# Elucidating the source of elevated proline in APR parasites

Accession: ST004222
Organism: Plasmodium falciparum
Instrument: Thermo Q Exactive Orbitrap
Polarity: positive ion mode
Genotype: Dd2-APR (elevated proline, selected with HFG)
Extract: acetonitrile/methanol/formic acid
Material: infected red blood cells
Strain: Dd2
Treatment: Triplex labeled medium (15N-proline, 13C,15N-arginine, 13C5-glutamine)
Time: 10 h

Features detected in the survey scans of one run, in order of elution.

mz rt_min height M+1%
507.368 1.65 2.8e5 -
551.505 1.65 2.7e5 -
588.376 1.65 2.6e5 -
173.133 1.65 2.4e5 -
439.343 1.65 2.4e5 -
589.520 1.65 2.2e5 -
461.364 1.65 2.2e5 -
543.231 1.65 1.8e5 -
147.117 1.66 1.2e6 -
464.383 1.66 1.1e6 17
327.290 1.66 1.0e6 22
445.369 1.66 1.0e6 33
621.548 1.66 9.2e5 56
598.542 1.66 9.2e5 37
285.243 1.66 8.6e5 20
591.500 1.66 8.3e5 39
299.259 1.66 8.2e5 21
165.091 1.66 6.9e5 -
397.384 1.66 6.5e5 22
549.489 1.66 5.8e5 39
591.535 1.66 5.6e5 38
443.257 1.66 5.6e5 26
481.390 1.66 4.6e5 -
563.505 1.66 4.5e5 -
527.237 1.66 4.5e5 -
159.117 1.66 3.8e5 -
219.211 1.66 3.8e5 -
365.321 1.66 3.6e5 -
623.565 1.66 3.5e5 -
265.253 1.66 3.2e5 -
572.381 1.66 3.2e5 -
363.290 1.66 3.1e5 -
165.164 1.66 2.9e5 -
457.223 1.66 2.9e5 -
163.112 1.66 2.8e5 -
187.149 1.66 2.8e5 -
488.396 1.66 2.8e5 -
241.196 1.66 2.6e5 -
491.374 1.66 2.4e5 -
449.310 1.66 2.3e5 -
479.374 1.66 2.3e5 -
353.270 1.66 2.2e5 -
583.514 1.66 2.2e5 -
331.285 1.66 2.1e5 -
529.430 1.66 2.0e5 -
263.129 1.66 2.0e5 -
516.428 1.66 2.0e5 -
71.063 1.66 1.9e5 -
652.589 1.66 1.9e5 -
289.253 1.66 1.9e5 -
596.302 1.66 1.9e5 -
271.243 1.66 1.9e5 -
70.950 1.66 1.8e5 -
193.196 1.66 1.8e5 -
157.102 1.66 1.7e5 -
619.532 1.66 1.4e6 -
161.133 1.66 1.2e6 16
338.278 1.66 1.2e6 -
135.117 1.66 1.0e6 -
121.101 1.66 7.9e5 -
243.211 1.66 7.9e5 -
175.149 1.66 7.2e5 -
616.502 1.66 7.0e5 -
200.973 1.66 5.5e5 -
203.180 1.66 5.4e5 -
189.164 1.66 5.4e5 -
245.227 1.66 5.3e5 -
257.227 1.66 5.2e5 -
81.070 1.66 5.0e5 -
145.102 1.66 4.6e5 -
92.336 1.66 4.4e5 -
201.164 1.66 4.4e5 -
233.227 1.66 4.1e5 -
95.086 1.66 4.0e5 -
163.149 1.66 4.0e5 -
395.368 1.66 3.8e5 -
205.196 1.66 3.6e5 -
217.196 1.66 3.3e5 -
104.107 1.66 3.0e5 -
381.353 1.66 2.9e5 -
652.534 1.66 2.8e5 -
217.159 1.66 2.8e5 -
411.312 1.66 2.7e5 -
287.274 1.66 2.7e5 -
273.258 1.66 2.5e5 -
454.266 1.66 2.4e5 -
177.164 1.66 2.4e5 -
285.258 1.66 2.2e5 -
353.306 1.66 2.1e5 -
362.278 1.66 2.0e5 -
593.283 1.66 2.0e5 -
91.054 1.66 2.0e5 -
119.069 1.66 1.8e5 -
631.530 1.66 1.7e5 -
427.307 1.66 1.7e5 -
311.259 1.67 1.0e6 -
571.263 1.67 4.8e5 44
627.576 1.67 3.5e5 -
259.243 1.67 3.2e5 -
229.196 1.67 3.1e5 -
215.180 1.67 3.1e5 -
247.243 1.67 2.8e5 -
111.117 1.67 2.6e5 -
576.218 1.67 2.2e5 -
315.196 1.67 2.2e5 -
397.296 1.67 2.0e5 -
283.227 1.67 2.0e5 -
224.989 1.67 1.8e5 -
264.241 1.67 1.8e5 -
359.162 1.67 1.8e5 -
604.371 1.67 1.8e5 -
321.243 1.67 1.7e5 -
399.327 1.67 1.3e6 24
295.228 1.67 7.0e5 -
149.133 1.67 6.0e5 -
149.097 1.67 5.0e5 -
661.157 1.67 4.9e5 -
431.281 1.67 4.7e5 -
279.233 1.67 4.3e5 -
182.962 1.67 3.4e5 -
178.991 1.67 3.3e5 -
427.358 1.67 3.3e5 -
462.351 1.67 3.1e5 -
227.201 1.67 2.6e5 -
139.076 1.67 2.4e5 -
277.217 1.67 2.4e5 -
381.316 1.67 2.3e5 -
525.167 1.67 2.3e5 -
653.536 1.67 2.1e5 -
177.092 1.67 2.1e5 -
325.238 1.67 2.0e5 -
83.085 1.67 1.9e5 -
275.201 1.67 1.8e5 -
144.983 1.67 9.1e5 -
448.307 1.67 7.3e5 -
453.262 1.67 6.6e5 -
146.981 1.67 4.3e5 -
620.366 1.67 4.0e5 -
616.178 1.67 3.6e5 57
607.299 1.67 2.6e5 -
409.333 1.67 2.6e5 -
179.180 1.67 2.2e5 -
319.228 1.67 1.9e5 -
355.249 1.67 1.9e5 -
191.180 1.67 1.9e5 -
375.218 1.67 1.8e5 -
115.055 1.67 1.7e5 -
267.196 1.68 7.7e5 -
151.149 1.68 2.5e5 -
304.176 1.68 3.8e5 -
245.139 1.68 2.7e5 -
219.196 1.68 2.1e5 -
309.243 1.68 1.9e5 -
113.060 1.69 7.9e5 -
277.129 1.69 5.4e5 -
449.150 1.69 2.0e5 -
327.135 1.69 1.7e5 -
405.301 1.69 1.7e5 -
203.092 1.69 5.1e5 -
417.337 1.69 4.5e5 28
157.050 1.69 3.8e5 -
387.327 1.69 3.5e5 -
484.186 1.69 2.8e5 -
139.112 1.69 2.7e5 -
287.150 1.69 2.2e5 -
606.350 1.69 1.9e5 -
667.320 1.69 1.9e5 -
676.662 1.70 3.7e5 49
658.650 1.70 3.0e5 -
293.212 1.70 2.7e5 -
281.212 1.70 2.3e5 -
416.193 1.70 2.2e5 -
656.635 1.70 7.7e5 47
639.287 1.70 4.0e5 -
399.194 1.70 3.7e5 -
687.304 1.70 3.5e5 -
147.081 1.70 2.8e5 -
569.247 1.70 2.8e5 -
671.272 1.70 2.8e5 67
71.844 1.70 2.6e5 -
298.137 1.70 2.3e5 -
596.542 1.70 2.3e5 -
70.179 1.70 2.2e5 -
418.281 1.70 2.1e5 -
72.180 1.70 2.0e5 -
301.217 1.70 1.8e5 -
268.200 1.70 1.7e5 -
309.207 1.71 3.5e5 -
673.634 1.71 2.8e5 -
563.267 1.71 2.8e5 -
644.635 1.71 2.6e5 -
418.177 1.71 2.1e5 -
323.223 1.71 1.7e5 -
674.646 1.71 8.8e5 43
655.278 1.71 8.0e5 41
429.205 1.71 7.7e5 28
297.243 1.71 5.8e5 24
654.620 1.71 4.9e5 -
241.180 1.71 4.1e5 -
313.238 1.71 3.7e5 -
